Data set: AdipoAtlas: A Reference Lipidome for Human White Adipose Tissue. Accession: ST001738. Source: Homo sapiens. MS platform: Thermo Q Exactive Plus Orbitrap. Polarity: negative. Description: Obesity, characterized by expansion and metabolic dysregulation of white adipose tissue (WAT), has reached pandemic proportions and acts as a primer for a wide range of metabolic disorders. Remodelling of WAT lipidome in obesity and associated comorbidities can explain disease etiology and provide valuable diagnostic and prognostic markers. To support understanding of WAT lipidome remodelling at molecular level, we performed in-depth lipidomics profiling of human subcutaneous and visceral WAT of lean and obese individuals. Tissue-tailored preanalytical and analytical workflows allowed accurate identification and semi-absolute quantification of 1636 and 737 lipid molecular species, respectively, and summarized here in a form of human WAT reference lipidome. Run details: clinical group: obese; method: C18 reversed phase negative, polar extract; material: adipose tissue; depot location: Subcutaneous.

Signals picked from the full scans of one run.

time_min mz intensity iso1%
0.51 127.944 1.8e5 -
0.51 260.863 1.7e5 -
0.51 240.911 1.6e5 -
0.51 103.952 1.5e5 -
0.51 103.040 1.5e5 -
0.51 143.036 1.4e5 -
0.51 339.857 1.2e5 -
0.51 152.035 1.1e5 -
0.51 194.924 1.1e5 -
0.51 196.885 9.9e4 -
0.51 122.025 9.8e4 -
0.51 250.858 9.4e4 -
0.51 157.875 8.3e4 -
0.51 232.932 8.1e4 -
0.51 294.869 8.0e4 -
0.52 396.788 6.3e5 -
0.52 552.723 5.5e5 39
0.52 207.918 5.0e5 -
0.52 103.920 4.5e5 -
0.52 480.793 4.4e5 -
0.52 700.649 4.1e5 -
0.52 187.839 4.0e5 -
0.52 292.869 4.0e5 -
0.52 249.978 3.9e5 -
0.52 337.859 3.5e5 -
0.52 155.877 3.3e5 -
0.52 628.719 3.0e5 -
0.52 163.929 2.9e5 -
0.52 153.878 2.6e5 -
0.52 350.911 2.6e5 -
0.52 406.793 2.6e5 -
0.52 481.792 2.6e5 -
0.52 672.654 2.6e5 -
0.52 189.838 2.5e5 -
0.52 280.869 2.4e5 -
0.52 197.868 2.1e5 -
0.52 117.056 1.8e5 -
0.52 199.866 1.7e5 -
0.52 102.933 1.6e5 -
0.52 163.941 1.6e5 -
0.52 410.788 1.3e5 -
0.52 205.867 1.2e5 -
0.52 422.788 1.0e5 -
0.52 231.829 9.2e4 -
0.52 201.932 9.1e4 -
0.52 312.860 8.5e4 -
0.52 340.835 7.8e4 -
0.52 179.936 7.6e4 -
0.52 104.928 6.8e4 -
0.52 254.866 4.5e4 -
0.53 307.856 1.0e6 -
0.53 353.849 3.3e5 -
0.53 121.029 3.2e5 -
0.53 182.896 2.3e5 -
0.53 138.907 1.5e5 -
0.53 226.054 1.5e5 -
0.53 768.636 1.2e5 -
0.53 352.853 1.0e5 -
0.53 544.690 8.8e4 -
0.53 558.714 8.6e4 -
0.53 233.827 6.6e4 -
0.53 351.853 6.1e4 -
0.53 386.841 6.1e4 -
0.53 191.835 6.1e4 -
0.53 362.875 5.6e4 -
0.53 412.784 5.0e4 -
0.53 344.853 5.0e4 -
0.53 442.794 4.8e4 -
0.53 111.045 4.8e4 -
0.53 115.040 5.1e5 -
0.53 129.056 3.8e5 -
0.53 622.706 2.6e5 -
0.53 498.784 1.3e5 -
0.53 398.759 7.7e4 -
0.53 620.711 7.6e4 61
0.53 114.019 5.6e4 -
0.53 224.039 4.9e4 -
0.53 198.023 4.4e4 -
0.53 474.757 4.1e4 -
0.53 464.776 4.0e4 -
0.53 323.858 3.5e4 -
0.53 269.212 3.4e4 -
0.53 134.025 3.2e4 -
0.54 325.854 3.1e5 -
0.54 221.800 2.3e5 -
0.54 618.764 1.5e5 -
0.54 300.832 1.3e5 -
0.54 305.860 1.2e5 -
0.54 474.780 1.1e5 39
0.54 492.771 1.1e5 -
0.54 112.004 8.8e4 -
0.54 690.693 8.7e4 -
0.54 342.815 6.1e4 -
0.54 198.802 4.6e4 -
0.54 612.677 3.8e4 -
0.54 494.789 3.7e4 -
0.54 210.884 3.5e4 -
0.54 163.882 3.4e4 -
0.54 348.859 3.3e4 -
0.54 205.923 3.2e4 -
0.55 180.900 7.0e5 4
0.55 476.776 5.5e5 -
0.55 298.835 3.3e5 -
0.55 466.816 2.9e5 10
0.55 101.024 2.7e5 -
0.55 228.070 2.6e5 -
0.55 123.009 2.4e5 -
0.55 404.846 2.2e5 -
0.55 324.834 1.7e5 -
0.55 124.004 1.5e5 -
0.55 197.890 1.4e5 -
0.55 112.999 1.2e5 -
0.55 196.805 1.1e5 -
0.55 152.978 9.5e4 -
0.55 111.009 9.5e4 -
0.55 538.746 9.0e4 -
0.55 127.004 8.3e4 -
0.55 141.056 8.2e4 -
0.55 478.776 6.9e4 -
0.55 109.029 6.3e4 -
0.55 139.004 5.8e4 -
0.55 450.838 5.8e4 -
0.55 544.763 5.5e4 -
0.55 296.839 4.1e4 -
0.55 752.664 3.4e4 -
0.55 464.821 3.3e4 -
0.55 181.992 3.0e4 -
0.56 534.804 2.0e5 -
0.56 113.024 1.6e5 -
0.56 297.827 1.6e5 -
0.56 376.851 1.1e5 -
0.56 205.936 8.0e4 -
0.56 221.025 6.6e4 -
0.56 470.838 6.4e4 -
0.56 396.838 6.3e4 -
0.56 466.747 5.7e4 -
0.56 199.887 5.0e4 -
0.56 200.800 4.5e4 -
0.56 254.826 4.3e4 -
0.56 185.007 3.9e4 -
0.56 163.004 3.8e4 -
0.56 616.768 3.6e4 -
0.56 288.806 3.4e4 -
0.57 316.801 1.7e5 -
0.57 134.988 1.5e5 -
0.57 172.007 1.4e5 -
0.57 521.773 1.2e5 -
0.57 318.798 1.0e5 -
0.57 153.900 7.7e4 -
0.57 606.734 6.5e4 -
0.57 198.803 6.4e4 -
0.57 153.056 4.8e4 -
0.57 473.836 4.1e4 -
0.57 414.755 4.1e4 -
0.57 144.895 3.7e4 -
0.57 620.764 3.2e4 -
0.58 124.955 4.8e4 -
0.58 161.884 3.5e4 -
0.58 252.916 3.2e4 -
0.59 278.902 7.1e4 -
0.59 524.775 5.1e4 -
0.59 456.788 4.5e4 -
0.59 176.962 4.5e4 -
0.59 153.019 3.7e4 -
0.59 519.778 3.6e4 -
0.59 560.758 3.5e4 -
0.60 320.886 5.5e5 -
0.60 472.833 3.6e5 -
0.60 375.843 1.2e5 -
0.60 127.040 1.2e5 -
0.60 540.821 9.2e4 -
0.60 233.931 9.0e4 -
0.60 602.792 7.2e4 -
0.60 299.824 5.2e4 -
0.60 236.929 5.0e4 -
0.60 488.807 4.7e4 -
0.60 589.761 4.0e4 -
0.60 315.825 3.8e4 -
0.60 318.895 3.7e4 -
0.60 343.820 3.5e4 -
0.60 318.891 3.5e4 -
0.60 258.916 3.3e5 -
0.60 170.871 2.1e5 -
0.60 462.805 7.1e4 -
0.60 518.832 3.7e4 -
0.60 686.751 3.6e4 -
0.60 406.846 3.3e4 -
0.60 205.988 3.3e4 -
0.60 670.779 3.3e4 -
0.60 410.802 3.2e4 -
0.60 312.855 3.1e4 -
0.61 388.874 1.8e5 -
0.61 304.909 1.6e5 -
0.61 128.878 1.1e5 -
0.61 443.831 9.4e4 -
0.61 189.858 4.6e4 -
0.61 437.814 4.2e4 -
0.61 152.895 3.6e4 -
0.62 234.761 3.3e5 -
0.62 150.983 3.3e5 -
0.62 248.887 5.5e4 -
0.62 294.880 3.8e4 -
0.63 232.764 4.9e5 -
0.63 230.766 3.7e5 -
0.63 326.903 2.9e5 -
0.63 310.858 8.2e4 -
0.63 312.731 3.8e4 -
0.64 126.881 1.7e5 -
0.64 172.868 1.4e5 -
0.64 236.759 1.0e5 -
0.64 291.884 4.7e4 -
0.64 505.801 4.1e4 -
0.64 608.809 3.8e4 -
0.64 275.906 3.6e4 -
0.64 332.660 3.4e4 -
0.64 337.876 3.4e4 -
0.64 321.890 3.1e4 -
0.65 420.841 4.5e4 -
0.65 346.890 4.0e4 -
0.66 187.861 7.5e4 -
0.69 456.861 1.1e5 -
0.69 378.845 3.3e4 -
0.70 411.881 3.4e4 -
0.71 241.946 4.4e4 -
0.72 175.959 6.8e4 -
0.73 122.894 6.3e4 -
0.73 153.912 4.7e4 -
0.73 130.983 3.7e4 -
0.74 197.902 3.3e5 -
0.74 239.949 1.4e5 -
0.74 524.849 5.8e4 -
0.74 223.902 5.7e4 -
0.74 157.863 5.0e4 -
0.74 229.920 3.7e4 -
0.74 332.860 3.6e4 -
0.74 261.851 3.6e4 -
0.75 127.870 2.4e5 -
0.75 213.873 5.5e4 -
0.75 160.976 4.2e4 -
0.76 225.897 7.0e5 -
0.76 176.962 6.6e4 -
0.77 161.850 5.2e4 -
0.77 288.937 4.9e4 -
0.77 427.858 3.6e4 -
0.78 215.868 8.8e5 3
0.78 125.873 4.1e5 -
0.78 205.840 3.1e5 -
0.78 207.837 2.8e5 -
0.78 227.894 2.5e5 -
0.78 187.873 1.3e5 -
0.78 199.899 1.2e5 -
0.78 192.929 1.0e5 -
0.78 189.871 9.9e4 -
0.78 219.862 9.3e4 -
0.78 209.834 9.2e4 -
0.78 135.902 4.9e4 -
0.78 176.979 4.0e4 -
0.78 359.871 3.6e4 -
0.79 160.976 5.3e4 -
0.79 163.847 4.8e4 -
0.79 222.985 4.6e4 -
0.79 129.867 4.5e4 -
0.79 299.919 3.9e4 -
0.79 322.887 3.2e4 -
0.79 190.888 3.1e4 -
0.79 371.901 5.2e4 -
0.79 166.924 3.8e4 -
0.82 304.914 1.2e5 -
0.83 117.929 2.1e5 11
0.83 365.883 3.5e4 -
0.83 148.939 3.4e4 -
0.84 152.925 3.3e4 -
0.84 268.868 3.1e4 -
0.85 242.943 3.4e5 -
0.85 144.923 2.1e5 -
0.85 191.946 6.1e4 -
0.85 372.901 5.6e4 -
0.85 178.949 5.0e4 -
0.85 246.886 3.9e4 -
0.85 248.900 3.5e4 -
0.85 173.926 4.3e5 -
0.85 229.874 1.9e5 -
0.85 239.903 1.5e5 -
0.85 231.871 6.6e4 -
0.85 285.908 4.9e4 -
0.85 257.914 4.0e4 -
0.85 218.963 3.9e4 -
0.85 199.851 3.7e4 -
0.85 240.911 3.4e4 -
0.85 317.880 3.2e4 -
0.86 256.955 4.2e5 -
0.86 172.958 2.3e5 -
0.86 228.960 1.8e5 -
0.86 164.927 1.1e5 -
0.86 219.845 1.1e5 -
0.86 114.934 1.0e5 -
0.86 167.837 7.8e4 -
0.86 221.842 7.7e4 -
0.86 210.950 7.2e4 -
0.86 232.925 7.1e4 -
0.86 169.833 6.8e4 -
0.86 275.880 6.4e4 -
0.86 265.851 6.2e4 -
0.86 170.833 5.3e4 -
0.86 174.926 5.2e4 -
0.86 288.927 5.0e4 -
0.86 267.848 3.9e4 -
0.86 440.889 3.8e4 -
0.86 172.830 3.5e4 -
0.86 168.836 3.5e4 -
0.86 192.900 3.1e4 -
0.87 310.931 1.5e5 -
0.87 118.927 5.0e4 -
0.87 232.915 3.7e4 -
0.87 171.832 3.5e4 -
0.87 154.947 3.2e4 -
0.88 394.891 3.9e5 -
0.88 378.918 2.0e5 -
0.88 446.906 1.3e5 -
0.88 462.878 9.6e4 -
0.88 396.891 6.5e4 -
0.88 368.889 6.1e4 -
0.88 504.864 5.1e4 -
0.88 294.953 4.6e4 -
0.88 300.902 3.5e4 -
0.88 386.858 3.5e4 -
0.89 160.842 2.7e5 -
0.89 384.862 1.5e5 -
0.89 514.893 1.1e5 -
0.89 316.874 8.8e4 -
0.89 582.881 8.7e4 -
0.89 530.865 8.0e4 -
0.89 598.853 5.8e4 -
0.89 452.849 4.6e4 -
0.90 162.839 2.5e5 -
0.90 165.894 8.4e4 -
0.90 164.836 7.8e4 -
0.91 163.897 2.1e5 -
0.91 134.895 1.8e5 -
0.91 764.770 4.1e4 -
0.92 626.799 7.9e4 -
0.92 136.892 7.2e4 -
0.92 116.921 1.7e5 -
0.92 138.860 1.1e5 -
0.92 696.783 8.0e4 -
0.92 694.786 6.3e4 -
0.92 913.790 4.9e4 -
0.92 845.804 4.4e4 -
0.93 136.862 2.3e5 -
0.93 180.813 1.5e5 -
0.93 119.907 1.4e5 -
0.93 101.934 1.3e5 -
0.93 121.904 4.3e4 -
0.94 914.790 5.3e4 -
0.94 879.797 4.0e4 89
0.94 909.776 3.9e4 -
0.94 898.748 3.3e4 -
0.94 773.802 3.3e4 -
0.95 851.819 5.6e4 -
0.95 710.828 4.0e4 -
0.96 100.933 9.8e5 -
0.96 134.866 9.2e5 -
0.96 136.863 6.6e5 -
0.96 178.815 5.8e5 -
0.96 129.936 1.9e5 -
0.96 179.057 1.6e5 -
0.96 288.858 1.3e5 -
0.96 158.959 1.1e5 -
0.96 121.944 1.0e5 -
0.96 774.799 9.7e4 -
0.96 160.915 8.3e4 -
0.96 354.849 8.0e4 -
0.96 110.976 7.1e4 -
0.96 184.916 6.1e4 -
0.96 113.926 6.1e4 -
0.96 117.919 5.4e4 -
0.96 222.765 5.4e4 -
0.96 807.795 4.9e4 -
0.96 125.900 4.8e4 -
0.96 138.875 4.4e4 -
0.96 154.996 4.4e4 -
0.96 504.846 4.3e4 -
0.96 739.807 3.9e4 -
0.96 313.880 3.4e4 -
0.96 1182.722 3.2e4 -
0.96 130.936 3.1e4 -
0.97 129.976 1.1e6 -
0.97 656.885 1.0e6 12
0.97 156.963 9.5e5 -
0.97 296.890 9.2e5 -
0.97 224.803 9.1e5 -
0.97 170.944 8.2e5 -
0.97 646.856 6.8e5 13
0.97 298.887 6.4e5 -
0.97 228.903 6.0e5 -
0.97 364.877 5.2e5 -
0.97 714.843 5.2e5 14
0.97 568.840 4.7e5 -
0.97 500.852 4.3e5 -
0.97 230.900 4.3e5 -
